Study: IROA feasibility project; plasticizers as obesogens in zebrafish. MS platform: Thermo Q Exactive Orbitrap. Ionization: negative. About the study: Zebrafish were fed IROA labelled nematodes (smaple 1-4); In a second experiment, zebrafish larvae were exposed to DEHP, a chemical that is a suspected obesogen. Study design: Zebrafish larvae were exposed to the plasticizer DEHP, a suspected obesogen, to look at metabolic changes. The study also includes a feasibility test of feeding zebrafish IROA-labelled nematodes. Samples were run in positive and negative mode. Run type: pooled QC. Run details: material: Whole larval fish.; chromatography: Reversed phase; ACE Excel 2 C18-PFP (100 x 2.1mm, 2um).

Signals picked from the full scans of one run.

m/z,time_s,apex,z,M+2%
440.885,300,1.9e4,-,-
536.897,300,1.7e4,-,-
118.987,301,5.2e4,-,-
284.918,301,4.9e4,-,-
313.945,301,1.6e4,-,-
88.901,301,1.1e5,-,-
136.932,301,1.8e4,-,-
130.014,302,2.1e4,-,-
117.114,302,1.6e4,-,-
120.002,303,2.0e4,-,-
229.963,303,1.9e4,-,-
112.989,303,2.3e4,-,-
269.855,303,1.5e4,-,-
196.941,303,1.8e4,-,-
160.842,304,1.5e4,-,-
352.931,305,2.3e4,-,-
219.949,305,1.9e4,-,-
299.859,305,1.7e4,-,-
238.914,305,1.5e4,-,-
117.017,305,1.5e4,-,-
88.902,305,8.4e4,-,-
242.906,305,1.6e4,-,-
117.115,305,1.5e4,-,-
116.949,305,1.5e4,-,-
82.971,306,1.9e4,-,-
226.928,306,1.5e4,-,-
112.989,307,2.0e4,-,-
89.076,307,9.5e4,-,-
278.980,307,4.0e4,-,-
100.985,307,3.2e4,-,-
256.903,308,2.1e4,-,-
424.921,308,5.3e4,-,-
219.893,308,2.4e4,-,-
536.897,309,1.5e4,-,-
308.930,310,2.1e4,-,-
202.970,310,3.9e4,-,-
440.885,310,2.1e4,-,-
150.983,310,1.5e4,-,-
128.980,311,8.0e4,-,-
340.937,311,2.7e4,-,-
112.989,311,1.9e4,-,-
134.994,311,1.3e5,-,-
102.020,311,1.7e4,-,-
111.020,311,1.6e4,-,-
352.931,312,2.0e4,-,-
196.921,312,6.6e4,-,-
89.011,313,1.4e5,-,-
418.904,313,1.1e5,-,-
229.963,313,1.9e4,-,-
88.899,313,1.4e5,-,-
150.962,313,3.0e4,-,-
157.979,313,2.0e4,-,-
88.901,314,9.2e4,-,-
89.077,314,7.1e4,-,-
246.944,314,2.7e4,-,-
186.965,314,9.8e4,-,-
112.989,315,1.7e4,-,-
258.971,316,1.5e4,-,-
230.975,317,2.1e4,-,-
216.939,317,1.9e4,-,-
344.880,317,1.8e4,-,-
211.981,317,1.7e4,-,-
88.902,318,8.7e4,-,-
118.992,318,2.3e4,-,-
298.916,318,2.3e4,-,-
117.114,318,1.8e4,-,-
120.002,318,2.1e4,-,-
180.999,318,2.1e4,-,-
162.988,318,2.3e4,-,-
244.926,318,1.5e4,-,-
446.899,319,1.7e4,-,-
238.877,319,2.6e4,-,-
114.984,319,1.7e4,-,-
117.986,320,1.4e5,-,-
144.945,320,1.9e4,-,-
328.907,320,3.2e4,-,-
112.989,321,1.8e4,-,-
312.895,321,3.5e4,-,-
238.914,321,1.9e4,-,-
198.894,321,2.8e4,-,-
117.114,321,1.5e4,-,-
89.076,322,9.1e4,-,-
231.931,322,1.6e4,-,-
238.877,322,2.4e4,-,-
440.885,324,2.0e4,-,-
157.979,324,2.3e4,-,-
308.930,324,1.9e4,-,-
330.922,324,2.0e4,-,-
263.939,324,1.9e4,-,-
302.899,324,1.9e4,-,-
116.850,325,1.7e4,-,-
117.114,325,1.9e4,-,-
334.877,326,1.6e4,-,-
88.901,327,1.4e5,-,-
196.941,327,1.9e4,-,-
117.019,328,1.6e4,-,-
330.922,328,2.0e4,-,-
231.978,328,2.1e4,-,-
256.955,329,5.1e4,-,-
128.035,329,1.6e4,-,-
286.934,329,2.0e4,-,-
313.946,329,1.7e4,-,-
136.932,331,1.9e4,-,-
128.959,331,1.5e4,-,-
88.901,332,9.8e4,-,-
114.984,332,1.5e4,-,-
242.906,332,1.7e4,-,-
100.988,333,8.6e4,-,-
263.939,333,1.8e4,-,-
89.077,333,6.4e4,-,-
127.015,333,1.9e4,-,-
116.949,335,1.6e4,-,-
82.971,335,1.5e4,-,-
238.877,337,1.9e4,-,-
536.897,337,1.7e4,-,-
180.999,338,1.8e4,-,-
440.885,338,1.8e4,-,-
117.114,338,1.5e4,-,-
352.931,339,1.8e4,-,-
120.002,339,2.2e4,-,-
229.963,339,2.0e4,-,-
88.901,340,7.4e4,-,-
219.893,340,2.2e4,-,-
94.980,340,1.7e4,-,-
231.978,340,1.7e4,-,-
118.966,340,1.5e4,-,-
211.056,341,1.6e4,-,-
89.011,342,1.3e5,-,-
256.902,343,2.2e4,-,-
330.923,344,1.6e4,-,-
269.855,344,1.6e4,-,-
89.075,344,1.3e5,-,-
88.899,344,1.2e5,-,-
334.877,344,1.5e4,-,-
88.901,345,8.3e4,-,-
89.076,345,7.1e4,-,-
146.946,347,5.2e4,-,-
88.899,347,1.1e5,-,-
302.898,348,1.9e4,-,-
365.105,349,1.9e4,-,-
184.970,350,3.1e4,-,-
112.989,351,2.1e4,-,-
88.899,351,9.9e4,-,-
269.854,351,1.6e4,-,-
88.965,352,1.4e5,-,-
256.902,352,1.7e4,-,-
100.985,352,1.6e4,-,-
89.075,353,1.3e5,-,-
88.899,353,1.1e5,-,-
88.901,354,8.2e4,-,-
89.076,354,9.7e4,-,-
92.007,354,6.9e4,-,-
89.074,355,1.3e5,-,-
174.004,355,3.5e4,-,-
88.899,355,1.3e5,-,-
196.941,356,2.0e4,-,-
308.915,356,1.9e4,-,-
87.008,357,6.1e4,-,-
211.981,359,4.0e4,-,-
88.902,359,8.3e4,-,-
149.009,359,6.0e4,-,-
100.988,359,4.8e4,-,-
88.965,359,1.2e5,-,-
191.020,359,2.6e4,-,-
82.971,359,1.7e4,-,-
121.986,359,1.5e4,-,-
88.899,360,1.1e5,-,-
201.015,360,4.9e4,-,-
92.025,360,7.1e4,-,-
146.010,360,6.5e4,-,-
127.999,360,4.1e4,-,-
189.999,360,2.5e4,-,-
176.020,361,1.8e4,-,-
440.886,361,1.6e4,-,-
89.010,361,1.2e5,-,-
100.988,362,4.6e4,-,-
148.025,362,1.3e5,-,-
134.009,362,2.3e4,-,-
100.988,363,4.1e4,-,-
286.934,364,1.9e4,-,-
130.998,364,1.8e4,-,-
92.025,364,8.9e4,-,-
155.010,364,5.0e4,-,-
73.996,364,1.7e4,-,-
103.999,364,2.5e4,-,-
88.899,364,9.2e4,-,-
112.989,365,3.3e4,-,-
115.999,366,7.0e4,-,-
261.951,366,2.0e4,-,-
86.007,366,1.9e4,-,-
238.877,366,2.2e4,-,-
140.980,366,1.8e4,-,-
89.075,367,1.1e5,-,-
92.025,367,8.6e4,-,-
88.901,367,6.7e4,-,-
197.940,367,1.8e4,-,-
100.988,368,4.3e4,-,-
328.907,369,1.6e4,-,-
92.025,369,1.0e5,-,-
158.009,369,4.5e4,-,-
99.019,370,8.7e4,-,-
89.077,371,3.1e4,-,-
204.014,372,1.7e4,-,-
305.941,372,2.3e4,-,-
92.025,372,1.0e5,-,-
89.075,374,8.3e4,-,-
88.899,374,6.8e4,-,-
89.076,375,5.5e4,-,-
88.901,375,5.2e4,-,-
160.025,375,3.5e4,-,-
93.007,375,2.9e4,-,-
112.999,375,9.0e4,-,-
115.015,375,4.2e4,-,-
92.025,375,1.1e5,-,-
215.031,375,3.0e4,-,-
231.956,375,2.6e4,-,-
75.008,376,1.1e5,-,-
389.151,376,1.7e4,-,-
379.122,376,4.3e4,1,37
112.004,376,1.3e5,-,-
142.015,376,6.2e4,-,-
97.004,376,4.9e4,-,-
368.036,376,4.1e4,-,-
231.025,376,3.7e4,-,-
137.981,376,2.7e4,-,-
132.995,376,2.3e4,-,-
131.018,376,2.0e4,-,-
316.022,376,1.9e4,-,-
324.029,376,1.7e4,-,-
362.017,376,1.6e4,-,-
186.087,376,1.5e4,-,-
138.031,376,1.1e5,-,-
169.088,376,9.3e4,-,-
187.035,376,6.6e4,-,-
294.029,376,6.0e4,-,-
282.069,376,4.3e4,-,-
100.988,376,3.7e4,-,-
344.039,376,3.2e4,-,-
153.065,376,3.1e4,-,-
221.941,376,2.7e4,-,-
185.020,376,2.6e4,-,-
228.051,376,2.6e4,-,-
276.048,376,2.2e4,-,-
237.075,376,2.0e4,-,-
204.980,376,1.9e4,-,-
175.036,376,1.9e4,-,-
363.173,376,1.7e4,-,-
306.066,377,5.3e4,-,-
133.014,377,5.0e4,-,-
239.082,377,2.3e4,-,-
100.988,378,3.1e4,-,-
124.004,378,1.5e4,-,-
89.075,378,1.0e5,-,-
88.901,379,6.6e4,-,-
148.944,379,1.7e4,-,-
143.009,380,1.8e4,-,-
132.030,380,1.2e5,-,-
203.031,380,1.5e4,-,-
199.036,380,1.8e4,-,-
99.019,381,1.0e5,-,-
173.020,381,2.0e4,-,-
84.028,382,1.7e4,-,-
95.024,384,4.0e4,-,-
440.887,384,1.5e4,-,-
198.936,384,1.4e5,-,-
89.075,385,9.3e4,-,-
92.007,385,6.7e4,-,-
136.932,385,2.2e4,-,-
88.899,385,8.3e4,-,-
170.941,385,4.0e4,-,-
142.026,385,1.6e4,-,-
139.015,386,6.9e4,-,-
92.025,388,1.2e5,-,-
154.026,388,1.7e4,-,-
100.988,388,2.9e4,-,-
226.047,388,2.4e4,-,-
272.052,388,1.6e4,-,-
169.026,388,7.0e4,1,-
86.024,388,6.3e4,-,-
127.999,388,3.0e4,-,-
189.052,388,1.6e4,-,-
88.899,388,7.1e4,-,-
147.041,388,2.2e4,-,-
89.075,389,9.5e4,-,-
157.025,389,9.3e4,1,-
88.902,389,3.0e4,-,-
92.007,389,6.6e4,-,-
112.015,389,1.9e4,-,-
89.077,389,2.1e4,-,-
92.025,390,1.2e5,-,-
128.010,390,1.6e4,-,-
127.015,390,6.4e4,-,-
74.024,390,2.4e4,-,-
92.025,392,1.2e5,-,-
89.074,392,5.6e4,-,-
88.899,392,5.0e4,-,-
184.036,393,2.5e4,-,-
198.894,393,2.0e4,-,-
213.025,393,1.7e4,-,-
102.019,393,1.0e5,1,-
144.030,393,7.3e4,-,-
104.035,393,1.7e4,-,-
159.041,394,3.3e4,-,-
109.004,394,2.7e4,-,-
127.996,394,1.7e4,-,-
92.025,394,1.2e5,1,-
201.051,394,1.7e4,-,-
91.030,394,2.0e4,-,-
87.019,395,1.9e4,-,-
89.075,395,6.4e4,-,-
88.899,396,4.7e4,-,-
308.915,396,1.8e4,-,-
92.007,396,6.7e4,1,-
124.004,396,1.5e4,-,-
171.041,397,8.4e4,-,-
156.041,397,3.4e4,-,-
254.042,397,1.8e4,-,-
92.025,397,1.2e5,-,-
242.042,397,3.7e4,-,-
88.901,397,2.9e4,-,-
185.057,397,2.2e4,-,-
153.030,397,6.6e4,-,-
131.018,397,1.8e4,-,-
219.893,398,2.8e4,-,-
112.989,398,4.3e4,-,-
88.899,399,4.3e4,-,-
89.075,399,4.1e4,-,-
188.093,399,1.9e4,-,-
222.096,400,1.7e4,-,-
230.114,400,5.2e4,-,-
302.899,401,1.6e4,-,-
124.015,401,1.8e4,-,-
88.966,401,6.4e4,-,-
105.019,401,3.1e4,-,-
210.052,401,2.7e4,-,-
196.036,401,1.9e4,-,-
137.036,401,1.2e5,-,-
92.025,401,1.2e5,-,-
126.019,401,5.5e4,-,-
168.041,401,4.4e4,-,-
145.025,401,3.5e4,-,-
183.040,401,3.3e4,-,-
198.051,401,3.1e4,-,-
162.041,401,1.5e4,-,-
96.009,402,7.8e4,-,-
156.962,402,1.7e4,-,-
127.999,402,1.6e4,-,-
264.091,402,7.9e4,1,-
88.899,403,4.7e4,-,-
78.958,403,2.6e4,-,-
89.010,403,6.0e4,-,-
212.067,403,1.7e4,-,-
230.041,403,1.6e4,-,-
143.046,403,6.1e4,-,-
173.056,403,2.3e4,-,-
95.024,404,6.0e4,-,-
88.967,405,4.0e4,-,-
199.981,406,4.9e4,-,-
88.901,406,4.3e4,-,-
283.069,406,1.6e4,-,-
214.047,406,1.7e4,-,-
186.052,406,2.1e4,-,-
129.031,407,8.1e4,-,-
89.076,407,2.5e4,-,-
117.030,407,2.4e4,-,-
92.007,407,6.7e4,-,-
124.028,407,3.9e4,-,-
217.962,407,2.3e4,-,-
95.025,408,5.3e4,-,-
88.899,408,5.0e4,-,-
167.046,408,2.0e4,-,-
371.078,409,1.7e4,-,-
88.901,410,4.9e4,-,-
92.007,411,6.6e4,-,-
89.075,412,5.9e4,-,-
373.059,412,2.7e4,-,-
304.994,412,2.7e4,-,-
239.041,412,2.3e4,-,-
343.053,412,1.6e4,-,-
165.022,413,1.3e5,1,-
103.014,413,7.9e4,-,-
261.005,413,4.1e4,-,-
117.001,413,1.9e4,-,-
98.024,413,1.5e5,-,-
99.019,413,1.3e5,-,-
97.040,413,7.6e4,-,-
92.007,413,6.7e4,-,-
112.989,413,5.6e4,-,-
230.114,413,5.0e4,-,-
128.035,413,4.1e4,-,-
222.096,413,2.1e4,-,-
144.992,413,1.9e4,-,-
152.986,413,1.8e4,-,-
111.020,413,1.5e5,-,-
107.025,413,1.2e5,1,-
155.991,413,4.9e4,-,-
182.057,413,4.5e4,-,-
170.057,413,3.2e4,-,-
100.040,413,3.9e4,-,-
123.020,414,9.3e4,-,-
